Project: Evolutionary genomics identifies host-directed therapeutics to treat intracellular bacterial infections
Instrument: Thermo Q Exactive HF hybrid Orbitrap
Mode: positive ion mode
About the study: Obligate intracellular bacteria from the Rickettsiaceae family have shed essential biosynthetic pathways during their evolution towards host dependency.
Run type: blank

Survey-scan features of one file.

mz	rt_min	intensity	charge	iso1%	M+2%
142.9912	9.70	7.8e4	-	-	-
306.8933	9.70	7.7e4	-	-	-
84.0444	9.71	1.6e5	-	-	-
139.9879	9.71	5.1e5	-	-	-
140.9960	9.71	2.1e5	-	-	-
141.9833	9.71	1.9e5	-	-	-
143.9590	9.71	1.4e5	-	-	-
238.9520	9.71	6.7e4	-	-	-
226.0120	9.72	1.0e5	-	-	-
211.9461	9.72	7.1e4	-	-	-
185.9833	9.73	1.9e5	-	-	-
188.9786	9.73	6.6e4	-	-	-
201.9758	9.73	1.2e5	-	-	-
160.9855	9.73	9.3e4	-	-	-
90.9767	9.74	1.6e5	-	-	-
196.1556	9.74	1.0e5	-	-	-
196.1865	9.74	7.1e4	-	-	-
330.9158	9.74	6.4e4	-	-	-
214.0304	9.75	1.8e5	-	-	-
234.1336	9.75	7.1e4	-	-	-
231.1026	9.75	7.0e4	-	-	-
132.1019	9.76	8.6e5	-	-	-
72.0808	9.76	4.7e5	-	-	-
193.9298	9.76	7.5e4	-	-	-
88.0757	9.77	1.2e6	-	-	-
93.0738	9.77	8.9e5	-	-	-
86.0964	9.77	3.8e5	1	7	-
236.9385	9.77	8.5e4	-	-	-
142.0038	9.78	1.2e5	-	-	-
105.0447	9.78	8.1e4	-	-	-
91.0542	9.79	3.1e5	-	-	-
214.0703	9.81	1.5e5	-	-	-
196.1833	9.81	1.1e5	-	-	-
64.0159	9.82	6.4e5	-	-	-
96.0444	9.82	1.6e5	-	-	-
107.9668	9.82	1.3e5	-	-	-
335.1252	9.82	7.7e4	-	-	-
90.0550	9.82	5.1e5	-	-	-
209.9457	9.82	1.9e5	-	-	-
214.1120	9.82	1.0e5	-	-	-
233.1219	9.83	7.3e4	-	-	-
159.9691	9.84	1.5e5	-	-	-
151.0352	9.85	1.1e5	-	-	-
197.1676	9.87	1.2e5	-	-	-
231.1027	9.87	6.6e4	-	-	-
180.9896	9.88	1.3e5	-	-	-
95.0492	9.89	6.8e5	-	-	-
214.9726	9.89	8.6e4	-	-	-
213.2118	9.89	7.4e4	-	-	-
328.9152	9.89	8.0e4	-	-	-
172.9563	9.90	1.9e5	-	-	-
196.1553	9.90	9.6e4	-	-	-
115.0754	9.90	8.0e4	-	-	-
196.2223	9.90	7.0e4	-	-	-
142.0038	9.91	1.3e5	-	-	-
214.0668	9.91	9.1e4	-	-	-
232.1144	9.91	7.0e4	-	-	-
97.9688	9.91	1.0e5	-	-	-
196.1838	9.92	8.0e4	-	-	-
214.1192	9.92	6.9e4	-	-	-
201.9911	9.93	6.8e4	-	-	-
214.1154	9.93	6.6e4	-	-	-
234.9562	9.94	1.7e5	-	-	-
125.9863	9.94	1.3e5	-	-	-
199.9752	9.94	1.2e5	-	-	-
304.8926	9.94	1.1e5	-	-	-
233.1218	9.94	7.4e4	-	-	-
138.9953	9.94	2.0e5	-	-	-
214.1439	9.94	1.3e5	-	-	-
261.9174	9.94	1.2e5	-	-	-
169.9773	9.94	6.7e4	-	-	-
196.1555	9.95	1.0e5	-	-	-
116.0706	9.96	6.4e5	1	8	-
142.9385	9.96	5.5e5	-	-	-
83.0604	9.96	5.2e5	-	-	-
102.1277	9.96	5.2e5	-	-	-
136.0618	9.96	2.8e5	-	-	-
206.1020	9.96	7.8e4	-	-	-
152.1076	9.96	1.5e5	-	-	-
502.8305	9.96	1.2e5	-	-	-
137.9831	9.97	3.8e5	-	-	-
497.8754	9.97	2.6e5	-	-	-
235.9503	9.97	1.4e5	-	-	-
496.8674	9.97	1.1e5	-	-	-
114.0550	9.97	1.0e5	-	-	-
612.8695	9.97	9.2e4	-	-	-
597.9584	9.97	8.7e4	-	-	-
399.9083	9.97	7.6e4	-	-	-
133.0277	9.98	7.9e5	-	-	-
248.0215	9.98	5.3e5	-	-	-
230.9951	9.98	2.3e5	-	-	-
478.0092	9.98	1.7e5	-	-	-
423.9081	9.98	1.4e5	-	-	-
482.9645	9.98	1.2e5	-	-	-
381.8735	9.98	1.1e5	-	-	-
196.2204	9.98	9.2e4	-	-	-
707.9966	9.98	8.6e4	-	-	-
727.8630	9.98	8.6e4	-	-	-
712.9523	9.98	7.2e4	-	-	-
132.1019	9.98	8.2e5	-	-	-
